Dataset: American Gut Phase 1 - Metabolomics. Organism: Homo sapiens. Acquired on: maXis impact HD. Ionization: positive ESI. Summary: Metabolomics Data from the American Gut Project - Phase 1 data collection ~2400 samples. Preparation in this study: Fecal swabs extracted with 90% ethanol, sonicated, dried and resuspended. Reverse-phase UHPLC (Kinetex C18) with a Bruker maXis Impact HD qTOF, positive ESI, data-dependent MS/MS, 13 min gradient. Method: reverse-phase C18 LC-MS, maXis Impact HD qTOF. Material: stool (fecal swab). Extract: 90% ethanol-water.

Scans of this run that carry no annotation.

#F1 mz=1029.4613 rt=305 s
|m/z|Intensität|
|:---|:---|
|238.1022|59|
|239.1058|16|
|250.1041|22|
|280.1485|17|
|292.1539|19|
|301.1588|20|
|320.1450|73|
|338.1538|188|
|339.1566|53|
|346.1208|20|
|380.2021|612|
|381.2046|165|
|382.2081|26|
|406.1827|169|
|407.1798|22|
|440.2256|22|
|513.2193|28|
|514.2260|17|
|515.2342|1000|
|516.2360|389|
|517.2401|46|
|575.2609|22|

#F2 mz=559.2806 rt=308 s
|m/z|Intensität|
|:---|:---|
|112.0768|120|
|154.1220|78|
|192.1010|130|
|201.0565|177|
|213.0576|89|
|225.0541|63|
|243.0650|58|
|245.1527|100|
|298.1440|196|
|299.1458|64|
|324.1547|55|
|326.1391|263|
|327.1393|69|
|333.1153|71|
|336.1569|65|
|361.1083|106|
|422.2139|67|
|446.1937|72|
|447.2029|64|
|474.1911|1000|
|475.1926|258|
|559.2786|234|

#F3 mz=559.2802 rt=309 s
|m/z|Intensität|
|:---|:---|
|112.0763|149|
|128.0617|147|
|135.0441|163|
|143.0334|128|
|145.0478|194|
|221.1396|140|
|245.0455|123|
|245.1510|318|
|298.1483|133|
|300.1673|149|
|308.1429|365|
|326.1346|320|
|333.1070|194|
|425.2151|156|
|438.2101|154|
|474.1941|1000|
|475.1988|585|
|476.1965|168|
|485.2364|171|
|556.2568|168|
|557.2499|462|
|559.2815|479|

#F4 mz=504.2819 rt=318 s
|m/z|Intensität|
|:---|:---|
|89.0573|147|
|93.0684|178|
|121.1034|136|
|133.1023|144|
|145.1027|155|
|147.1151|286|
|151.1106|139|
|165.0879|304|
|185.1329|226|
|229.1581|184|
|247.1691|1000|
|249.1859|325|
|251.1071|136|
|265.1800|181|
|289.1514|186|
|307.1853|412|
|367.2059|388|
|395.1890|223|
|427.2366|257|
|428.2260|152|
|487.2567|218|
|501.3046|139|

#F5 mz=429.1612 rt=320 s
|m/z|Intensität|
|:---|:---|
|108.0434|38|
|123.0248|164|
|165.0697|67|
|183.0633|26|
|185.0764|127|
|196.0710|38|
|197.0748|29|
|216.0878|32|
|249.0946|25|
|250.1030|30|
|251.1112|65|
|252.1113|28|
|264.1177|169|
|265.1253|64|
|266.1332|98|
|290.1166|41|
|292.1143|43|
|294.1277|164|
|320.1092|117|
|321.1125|31|
|338.1194|115|
|429.1614|1000|

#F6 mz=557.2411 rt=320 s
|m/z|Intensität|
|:---|:---|
|250.1028|191|
|274.1007|34|
|275.1099|33|
|276.1191|58|
|277.1221|29|
|278.1350|48|
|288.1189|36|
|290.1342|326|
|291.1376|56|
|292.1490|178|
|293.1508|34|
|316.1139|66|
|316.1485|71|
|402.1870|44|
|420.1977|68|
|421.2008|32|
|438.2080|280|
|439.2114|85|
|440.2205|40|
|464.1896|70|
|555.2639|68|
|557.2450|1000|

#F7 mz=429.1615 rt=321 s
|m/z|Intensität|
|:---|:---|
|105.0324|24|
|108.0453|46|
|123.0247|156|
|165.0701|58|
|185.0754|125|
|196.0703|39|
|197.0762|40|
|216.0903|29|
|250.1029|33|
|251.1119|42|
|264.1185|208|
|265.1237|44|
|266.1318|77|
|290.1182|32|
|292.1140|48|
|294.1295|197|
|295.1342|50|
|320.1082|127|
|321.1112|24|
|338.1198|126|
|339.1234|28|
|429.1613|1000|

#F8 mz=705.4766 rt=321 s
|m/z|Intensität|
|:---|:---|
|133.1037|58|
|199.1481|40|
|211.1492|43|
|213.1653|43|
|215.1761|41|
|221.1516|60|
|223.1485|38|
|229.1590|39|
|245.1917|39|
|247.1689|48|
|319.2408|47|
|321.2607|39|
|337.2529|195|
|338.2519|54|
|339.2681|101|
|355.2638|567|
|356.2668|153|
|357.2787|1000|
|358.2836|270|
|373.2747|408|
|374.2780|119|
|375.2881|68|

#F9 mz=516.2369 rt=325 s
|m/z|Intensität|
|:---|:---|
|237.0946|42|
|238.1013|71|
|249.0961|39|
|250.1032|382|
|251.1065|82|
|252.1155|32|
|264.0833|32|
|276.1177|195|
|277.1230|34|
|292.1503|45|
|306.1308|50|
|336.1391|86|
|354.1496|166|
|355.1529|49|
|362.1547|51|
|378.1856|38|
|396.1960|1000|
|397.2016|258|
|398.2056|43|
|422.1769|342|
|423.1819|63|
|516.2365|264|

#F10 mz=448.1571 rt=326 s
|m/z|Intensität|
|:---|:---|
|110.0612|497|
|120.0448|265|
|123.0242|1000|
|136.0410|137|
|164.0346|150|
|183.0628|154|
|196.0733|122|
|201.0692|138|
|213.0725|227|
|214.0681|236|
|220.0984|213|
|229.0662|411|
|240.0818|177|
|241.0663|277|
|242.0699|121|
|269.0608|206|
|295.1126|489|
|296.1165|122|
|313.1220|311|
|320.1071|438|
|360.1028|776|
|361.1128|247|

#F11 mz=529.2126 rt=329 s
|m/z|Intensität|
|:---|:---|
|121.1034|195|
|187.1494|168|
|250.1096|231|
|264.0816|161|
|275.2083|136|
|277.1270|149|
|290.1330|274|
|292.1486|270|
|316.1520|187|
|336.1704|134|
|360.2117|147|
|380.2041|325|
|392.1653|168|
|394.1811|563|
|395.1862|185|
|396.2307|299|
|406.1807|251|
|420.1567|185|
|509.3711|138|
|526.3849|334|
|527.3890|217|
|529.2141|1000|

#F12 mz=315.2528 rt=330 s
|m/z|Intensität|
|:---|:---|
|86.0974|218|
|93.0739|53|
|95.0849|67|
|112.0772|204|
|121.1023|75|
|135.0441|1000|
|136.0467|89|
|145.1020|67|
|149.0552|55|
|163.1461|66|
|169.1415|80|
|190.1307|56|
|194.1568|123|
|213.0892|78|
|230.2268|55|
|231.1021|81|
|251.2005|56|
|252.2023|80|
|269.2180|214|
|270.1854|86|
|286.1903|61|
|295.2256|66|

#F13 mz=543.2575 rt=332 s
|m/z|Intensität|
|:---|:---|
|248.0869|57|
|249.0954|98|
|250.1026|676|
|251.1065|142|
|276.0823|189|
|276.1186|438|
|277.1219|102|
|292.1506|369|
|293.1533|68|
|302.0994|70|
|318.1296|113|
|318.1646|71|
|362.1552|75|
|380.1652|318|
|381.1700|72|
|422.2125|1000|
|423.2169|310|
|448.1913|852|
|449.1957|268|
|450.1988|55|
|541.2507|723|
|543.2543|57|

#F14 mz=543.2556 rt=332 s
|m/z|Intensität|
|:---|:---|
|248.0868|61|
|249.0947|90|
|250.1025|611|
|251.1062|112|
|276.0826|179|
|276.1182|492|
|277.1231|127|
|292.1505|320|
|293.1540|90|
|302.0985|77|
|318.1285|96|
|318.1655|78|
|362.1559|78|
|380.1663|280|
|381.1693|78|
|422.2133|1000|
|423.2156|308|
|424.2184|53|
|448.1922|916|
|449.1967|279|
|541.2500|869|
|543.2592|87|

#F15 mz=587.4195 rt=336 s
|m/z|Intensität|
|:---|:---|
|89.0598|53|
|133.0860|49|
|177.1122|21|
|199.1698|1000|
|200.1730|137|
|201.1741|11|
|331.2502|12|
|569.3895|157|
|570.3940|47|
|571.3957|10|
|587.4186|122|

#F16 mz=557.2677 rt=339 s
|m/z|Intensität|
|:---|:---|
|102.0684|165|
|133.0866|389|
|145.0955|147|
|171.1371|121|
|178.1181|247|
|199.1695|1000|
|201.0557|173|
|223.0731|129|
|251.0751|137|
|265.1715|142|
|319.2217|126|
|325.2773|147|
|441.3751|314|
|472.1690|374|
|483.2905|152|
|486.1910|631|
|487.1947|126|
|498.8544|322|
|521.3611|160|
|555.2646|147|
|555.3396|129|
|557.2619|137|

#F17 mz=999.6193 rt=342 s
|m/z|Intensität|
|:---|:---|
|173.1343|268|
|175.1501|164|
|187.1474|448|
|189.1654|254|
|191.1439|213|
|201.1635|501|
|203.1766|188|
|235.1333|588|
|391.2980|333|
|409.3166|164|
|437.3071|1000|
|438.3117|251|
|439.3173|213|
|453.3011|322|
|455.3167|272|
|465.2949|218|
|481.2958|326|
|483.3074|282|
|484.3100|183|
|953.6071|183|
|954.6168|262|
|999.6198|360|

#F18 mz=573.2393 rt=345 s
|m/z|Intensität|
|:---|:---|
|89.0612|37|
|133.0856|66|
|165.0692|96|
|177.1161|48|
|185.0759|128|
|213.0695|74|
|214.0762|36|
|231.1123|45|
|276.1238|57|
|278.1351|43|
|292.1169|67|
|296.1444|77|
|307.1439|104|
|308.1449|43|
|313.1501|35|
|324.1466|38|
|415.1880|56|
|439.2717|39|
|443.1739|93|
|449.2085|64|
|499.2892|45|
|573.2412|1000|

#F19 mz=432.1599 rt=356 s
|m/z|Intensität|
|:---|:---|
|94.0646|84|
|121.1029|162|
|123.0240|424|
|163.1472|80|
|177.1649|1000|
|178.1671|96|
|198.0704|220|
|255.2135|111|
|269.0641|135|
|273.2218|145|
|295.1147|121|
|295.2222|107|
|296.1168|79|
|297.2082|130|
|304.1144|132|
|313.1251|97|
|326.2673|124|
|344.1086|409|
|355.2512|113|
|357.2288|434|
|413.2991|102|
|415.3213|113|

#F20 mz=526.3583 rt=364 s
|m/z|Intensität|
|:---|:---|
|89.0607|86|
|133.0987|42|
|135.1171|46|
|147.1184|50|
|161.1357|33|
|175.1491|51|
|177.1093|35|
|199.1691|1000|
|200.1724|80|
|203.1812|116|
|250.1055|42|
|276.1181|56|
|341.3048|153|
|342.3021|34|
|353.3018|49|
|404.1999|47|
|405.2247|83|
|406.2159|52|
|421.2826|40|
|465.2455|116|
|481.3303|35|
|526.3588|297|

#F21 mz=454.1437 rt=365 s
|m/z|Intensität|
|:---|:---|
|119.0842|128|
|121.1045|59|
|123.0808|55|
|123.1181|56|
|133.0992|55|
|147.1163|100|
|149.0978|61|
|162.1386|55|
|187.1489|92|
|189.1646|106|
|191.1789|104|
|199.1707|71|
|202.1721|56|
|203.1763|140|
|205.1593|139|
|221.1911|71|
|241.1920|79|
|261.1874|127|
|263.0446|104|
|409.3423|86|
|437.3446|149|
|454.1417|1000|

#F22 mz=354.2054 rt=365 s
|m/z|Intensität|
|:---|:---|
|82.0776|98|
|86.1002|106|
|98.0594|158|
|99.0645|142|
|109.0651|93|
|115.0551|106|
|131.0465|215|
|135.0446|670|
|136.0492|223|
|161.1272|93|
|165.0927|123|
|173.0596|177|
|174.0553|90|
|185.0612|109|
|191.1763|95|
|207.1422|106|
|278.2877|90|
|336.2754|95|
|337.1887|101|
|338.3052|104|
|352.2429|95|
|354.2099|1000|

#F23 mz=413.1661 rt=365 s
|m/z|Intensität|
|:---|:---|
|120.0451|37|
|123.0245|176|
|165.0695|48|
|183.0609|24|
|185.0758|141|
|196.0674|25|
|200.0954|27|
|225.0705|27|
|249.0956|23|
|250.1008|37|
|251.1111|84|
|264.1193|195|
|265.1239|52|
|266.1337|87|
|274.1226|23|
|294.1294|172|
|295.1326|32|
|320.1073|130|
|321.1139|26|
|338.1183|137|
|339.1231|30|
|413.1663|1000|

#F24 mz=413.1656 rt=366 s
|m/z|Intensität|
|:---|:---|
|105.0343|27|
|120.0446|36|
|123.0240|141|
|165.0689|55|
|185.0774|106|
|200.0973|33|
|249.0932|32|
|251.1100|53|
|264.1192|155|
|265.1243|76|
|266.1319|82|
|267.1398|34|
|274.1202|31|
|278.1362|36|
|292.1089|28|
|294.1301|214|
|295.1308|45|
|320.1086|91|
|321.1158|34|
|338.1191|131|
|411.2370|33|
|413.1653|1000|

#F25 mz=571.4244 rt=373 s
|m/z|Intensität|
|:---|:---|
|89.0599|42|
|133.0860|41|
|177.1127|17|
|227.2010|1000|
|228.2043|153|
|229.2070|16|
|553.3952|140|
|554.3990|46|
|571.4250|80|

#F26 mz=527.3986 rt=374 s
|m/z|Intensität|
|:---|:---|
|89.0600|34|
|133.0862|29|
|177.1124|15|
|227.2011|1000|
|228.2045|143|
|229.2072|14|
|509.3687|139|
|510.3714|35|
|527.3987|40|

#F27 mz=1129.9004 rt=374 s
|m/z|Intensität|
|:---|:---|
|135.1171|27|
|149.1332|39|
|163.1483|38|
|177.1634|31|
|195.1384|51|
|209.1543|24|
|237.1849|22|
|245.2274|26|
|249.1859|37|
|263.2015|40|
|277.2171|23|
|323.2738|54|
|341.2836|141|
|342.2887|33|
|359.2946|1000|
|360.2979|241|
|361.2980|34|
|735.5928|70|
|736.5967|28|
|753.6035|267|
|754.6061|136|
|755.6085|35|

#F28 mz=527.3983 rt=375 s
|m/z|Intensität|
|:---|:---|
|89.0601|27|
|133.0860|34|
|177.1122|21|
|227.2009|1000|
|228.2042|149|
|229.2070|12|
|509.3681|193|
|510.3714|54|
|511.3734|11|
|527.3982|64|

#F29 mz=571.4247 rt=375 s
|m/z|Intensität|
|:---|:---|
|89.0598|38|
|133.0859|41|
|177.1129|16|
|227.2009|1000|
|228.2043|152|
|229.2072|14|
|553.3948|141|
|554.3987|43|
|571.4243|75|

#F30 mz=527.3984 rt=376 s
|m/z|Intensität|
|:---|:---|
|89.0601|28|
|133.0863|36|
|177.1118|18|
|227.2009|1000|
|228.2040|157|
|229.2072|15|
|509.3684|165|
|510.3717|50|
|527.3984|51|
